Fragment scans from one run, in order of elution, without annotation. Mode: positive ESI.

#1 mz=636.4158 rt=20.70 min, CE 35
435.2473;3
547.2327;10
576.3931;100
618.4269;4

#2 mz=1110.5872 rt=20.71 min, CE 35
1032.3733;18
1049.6650;11
1050.5679;44
1092.4285;100

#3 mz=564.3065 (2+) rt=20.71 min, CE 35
400.5028;22
420.2149;32
424.0845;25
436.1526;23
457.8164;54
466.0552;26
534.9016;100
638.2735;26
1095.6409;38
1096.5530;25

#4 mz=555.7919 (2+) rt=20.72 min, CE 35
295.0865;13
394.3577;16
465.3416;7
474.5627;20
489.7205;7
523.7694;21
537.3268;7
538.3326;15
543.7899;26
636.4429;100

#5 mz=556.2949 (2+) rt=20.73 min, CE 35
357.6022;40
377.6987;100
394.3657;30
509.9715;21
523.6750;17
535.8099;37
536.4294;20
543.8215;44
636.2912;18
637.2399;36

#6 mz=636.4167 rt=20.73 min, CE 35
435.2550;3
547.3367;9
576.3920;100
618.3228;4

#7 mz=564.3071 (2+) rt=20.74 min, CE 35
300.1297;21
314.2732;16
366.1523;27
385.4622;19
476.3883;17
532.6915;41
534.8370;82
537.1239;62
540.4696;61
678.6700;100

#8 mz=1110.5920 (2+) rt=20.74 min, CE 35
472.1715;2
1031.4225;9
1032.4861;12
1048.3634;7
1049.4583;100
1050.5688;53
1051.5811;2
1091.7166;21
1092.5426;81

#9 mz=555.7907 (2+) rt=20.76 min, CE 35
394.5382;14
407.2689;14
489.5102;13
510.0395;16
526.6436;11
537.4149;40
538.3572;37
543.5278;37
544.2586;15
636.4432;100

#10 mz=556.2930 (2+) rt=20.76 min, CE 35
308.0177;25
357.4072;25
394.4963;23
425.2143;49
474.4902;30
475.5682;35
538.1651;63
539.0667;34
636.2471;42
637.3491;100

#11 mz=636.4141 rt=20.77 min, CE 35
435.1996;3
547.2905;9
576.3826;100
618.4998;5

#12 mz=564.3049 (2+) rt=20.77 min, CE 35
316.2638;27
331.7050;19
356.1409;21
401.9427;43
532.9567;29
534.6730;100
535.4095;45
546.0884;26
637.7289;27
801.6371;20

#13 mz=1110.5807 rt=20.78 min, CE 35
1032.4163;14
1049.0980;12
1050.4099;100
1052.6299;8
1074.3990;2
1092.4911;44

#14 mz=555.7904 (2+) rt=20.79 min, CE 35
205.2300;28
393.1193;40
394.3090;30
407.3230;33
425.2593;45
453.0547;52
519.0373;30
537.0789;50
538.2617;80
636.3165;100

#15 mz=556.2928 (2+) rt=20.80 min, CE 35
330.8344;37
381.1786;36
434.8600;38
505.3083;38
526.9493;53
538.2530;100
539.2596;83
623.9095;64
636.2151;57
637.4493;51

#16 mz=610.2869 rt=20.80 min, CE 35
195.0398;18
236.0618;9
366.2413;15
369.2018;10
397.2198;46
398.2755;99
437.2297;13
448.2142;49
449.2216;100
578.3288;34

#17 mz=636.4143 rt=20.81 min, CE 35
435.2673;3
547.3274;10
576.4160;100
618.4323;5

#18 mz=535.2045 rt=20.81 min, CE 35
397.1505;13
415.0876;5
421.0808;7
433.0107;3
450.8540;6
463.0513;12
481.0958;14
499.1725;100
516.5247;8
517.1467;71

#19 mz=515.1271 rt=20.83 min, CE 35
240.2507;32
335.9478;23
385.9632;60
390.4536;34
412.8158;47
433.9117;21
442.4336;27
450.4804;100
497.2505;73
505.6833;47

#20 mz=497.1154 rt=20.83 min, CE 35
230.7380;6
273.0320;6
339.0123;4
357.0472;3
367.2139;3
424.8044;5
442.4676;9
443.1117;9
460.9209;45
478.8831;100

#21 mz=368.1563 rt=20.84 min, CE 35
105.0462;9
127.0418;26
145.0739;8
230.1966;8
231.0587;84
248.2653;73
249.0535;100
266.0982;61
314.6806;41
332.7824;20

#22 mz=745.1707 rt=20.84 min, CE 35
360.1380;26
461.1177;34
496.8457;20
547.0555;16
690.6776;100
700.1994;20
708.9008;52
712.2324;30
726.8021;62
727.5290;19

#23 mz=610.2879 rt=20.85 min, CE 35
195.1076;13
366.3829;12
369.1477;10
397.2102;39
398.2154;100
436.1524;7
437.2336;12
448.2108;48
449.2004;95
578.1965;36

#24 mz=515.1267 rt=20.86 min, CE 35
187.2121;45
266.1794;95
344.9019;30
350.6655;27
386.2109;88
410.9353;36
429.0344;45
450.3373;55
469.2566;45
497.0630;100

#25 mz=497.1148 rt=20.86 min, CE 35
213.0660;3
230.9171;4
272.9631;4
339.0246;11
356.8461;3
442.9167;9
460.5188;21
461.1694;37
478.9806;100
489.4845;3

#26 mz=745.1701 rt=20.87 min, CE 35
360.2319;28
442.9803;32
461.2003;22
497.0644;25
560.6168;31
586.7217;27
690.8629;52
708.8831;100
712.5645;43
726.5382;47

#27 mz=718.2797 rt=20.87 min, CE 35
379.1106;27
472.1970;19
505.1429;32
508.0589;20
543.1165;100
554.1701;20
604.2675;26
618.2537;38
626.4456;25
700.5477;87

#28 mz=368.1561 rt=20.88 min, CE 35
105.0516;12
127.0393;30
213.0812;11
230.9751;90
248.2121;84
248.9576;100
266.0939;58
314.1814;11
314.8812;34
332.8945;16

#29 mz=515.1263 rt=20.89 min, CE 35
335.3497;39
340.4036;29
355.3015;27
381.1876;46
386.2060;100
427.6942;90
428.9471;72
468.2584;27
470.1508;27
488.3660;40

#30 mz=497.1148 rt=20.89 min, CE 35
184.1371;2
231.1441;5
249.1342;3
273.1898;5
338.9540;3
357.0810;3
415.9250;2
442.8980;8
461.0022;38
479.0143;100

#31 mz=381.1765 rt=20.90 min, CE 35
311.9144;31
312.9307;100
363.1546;4

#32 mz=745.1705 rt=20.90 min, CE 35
264.0715;32
360.3107;36
366.1262;52
583.3188;27
671.5108;27
680.2261;33
691.0375;53
708.4539;36
709.3484;41
726.6113;100

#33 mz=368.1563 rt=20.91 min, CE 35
127.0616;21
230.2868;19
231.0241;63
248.0872;43
248.8636;100
266.1049;55
314.7271;31
327.1259;5
332.8036;10
350.3833;14

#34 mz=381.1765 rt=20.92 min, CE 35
311.9607;30
312.9905;100
363.1152;3

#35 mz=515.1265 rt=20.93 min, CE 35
327.1487;50
340.2664;49
353.1987;75
369.4413;40
442.2508;52
444.7170;41
469.9486;42
471.3908;93
498.5294;100
502.3140;55

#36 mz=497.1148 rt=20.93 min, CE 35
213.0223;7
231.0493;15
249.1854;8
331.9053;7
338.9067;14
437.0638;8
442.8503;9
460.9426;43
469.0590;21
478.8967;100

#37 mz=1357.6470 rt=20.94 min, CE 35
395.4559;100
1195.5309;54

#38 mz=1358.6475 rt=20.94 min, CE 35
739.4362;100
1020.5818;94
1340.3457;85

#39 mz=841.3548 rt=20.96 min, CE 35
522.1915;6
626.2134;20
629.2396;7
647.2231;43
652.1786;31
670.0572;7
679.0977;31
684.1544;33
791.1901;11
809.1852;100

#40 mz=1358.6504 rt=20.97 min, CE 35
872.3826;66
1178.3699;100

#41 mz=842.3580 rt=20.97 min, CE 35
627.3678;17
647.3560;13
648.2858;39
652.3854;6
653.2271;22
680.2716;25
685.2568;27
754.4692;16
792.1545;11
810.1807;100

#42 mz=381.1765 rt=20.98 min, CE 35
311.9949;35
312.9479;100

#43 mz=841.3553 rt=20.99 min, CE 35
522.1724;8
626.2449;21
629.1227;8
647.2789;52
652.2022;33
670.0844;7
679.1704;34
684.1093;35
791.1960;11
809.2435;100

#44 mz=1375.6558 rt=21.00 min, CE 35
901.4382;53
1247.3376;100

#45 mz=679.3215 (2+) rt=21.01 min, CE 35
401.0980;4
464.1516;14
490.2163;15
508.0972;5
522.0340;14
522.6966;4
629.2512;9
643.1413;5
647.2635;100
662.4910;4

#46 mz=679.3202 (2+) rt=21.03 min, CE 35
315.1893;4
401.1560;4
464.2050;13
490.2958;11
508.0970;13
522.1296;33
611.1662;4
629.2143;10
643.1072;6
647.2097;100

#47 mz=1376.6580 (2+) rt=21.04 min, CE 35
698.2961;44
1229.3832;100
1348.2697;64

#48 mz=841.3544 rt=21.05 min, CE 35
522.3024;12
626.1230;20
629.1729;12
643.2523;10
647.2204;59
652.2430;42
679.0903;73
684.2829;50
791.2296;12
809.2283;100

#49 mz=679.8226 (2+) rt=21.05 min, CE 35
464.1288;18
490.1945;12
508.1503;11
522.2060;33
603.2217;6
611.3257;6
629.1683;14
643.0534;10
647.1584;100
648.1989;10

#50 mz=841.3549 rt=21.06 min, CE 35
464.3842;11
522.3295;16
626.2889;20
643.1533;9
647.2377;63
652.1744;44
679.1378;79
684.1526;58
791.2222;14
809.2110;100

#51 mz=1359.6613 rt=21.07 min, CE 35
560.5154;100
1010.0421;14

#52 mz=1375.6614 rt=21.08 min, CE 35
1281.9592;100

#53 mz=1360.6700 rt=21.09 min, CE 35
1036.4906;100
1198.4680;20

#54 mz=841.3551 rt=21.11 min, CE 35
464.2903;11
522.2148;20
626.1999;22
629.0636;13
647.2051;70
652.1971;53
679.2717;92
684.2224;65
791.1939;12
809.2730;100

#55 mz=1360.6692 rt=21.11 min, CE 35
886.3304;88
916.4310;77
1300.3811;100

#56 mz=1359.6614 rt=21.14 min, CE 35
1341.4663;100

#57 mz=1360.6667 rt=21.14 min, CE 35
383.3812;100
1088.3802;50
1342.5574;73

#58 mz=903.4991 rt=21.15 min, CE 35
255.2482;7
399.1674;4
417.3273;27
435.2122;29
561.3997;3
579.2774;100
705.3029;11
723.2628;6
740.7560;5
741.3775;26

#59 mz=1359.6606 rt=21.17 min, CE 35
1021.5569;100

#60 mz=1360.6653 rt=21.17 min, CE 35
1036.7166;100
1229.0042;63

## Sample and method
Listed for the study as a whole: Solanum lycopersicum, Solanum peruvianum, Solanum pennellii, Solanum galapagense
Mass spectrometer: LTQ-FT (Thermo Fisher Scientific)
This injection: cultivar: LA1408; organism: Solanum galapagense; tissue: fruit
Study: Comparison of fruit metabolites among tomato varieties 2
